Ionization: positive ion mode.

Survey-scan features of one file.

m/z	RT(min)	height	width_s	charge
313.264	13.32	2.3e1	6	-
102.126	13.32	8.1e0	8	-
482.408	13.33	2.5e1	9	-
947.533	13.33	1.1e1	6	-
144.985	13.34	1.1e1	6	-
965.524	13.34	5.6e1	11	-
541.194	13.34	4.4e1	11	-
141.956	13.34	3.0e1	7	-
125.971	13.34	9.7e0	3	-
578.188	13.35	3.2e1	9	-
300.978	13.35	2.0e1	4	-
353.270	13.35	1.6e1	8	-
140.961	13.35	1.3e1	6	-
271.601	13.35	8.1e0	3	-
302.977	13.36	5.7e1	20	-
158.960	13.36	2.6e1	10	-
526.434	13.36	2.2e1	4	-
263.237	13.36	1.8e1	4	-
156.993	13.36	1.0e1	7	-
487.359	13.37	3.3e1	8	-
101.504	13.37	1.1e1	3	-
537.185	13.38	3.7e1	3	-
186.975	13.38	3.6e1	5	-
509.282	13.38	2.9e1	7	-
243.888	13.38	2.5e1	4	-
338.279	13.38	2.3e1	5	-
510.293	13.38	1.4e1	8	-
137.969	13.38	1.3e1	6	-
417.239	13.39	4.8e1	5	-
418.249	13.39	1.4e1	6	-
448.261	13.40	4.0e1	4	-
271.092	13.40	2.7e1	2	-
511.235	13.40	1.9e1	3	-
117.962	13.40	1.5e1	5	-
483.410	13.40	9.1e0	3	-
987.499	13.40	9.1e0	5	-
113.964	13.41	2.3e1	9	-
917.495	13.42	1.6e1	6	-
540.197	13.43	3.1e1	9	-
140.994	13.43	2.9e1	4	-
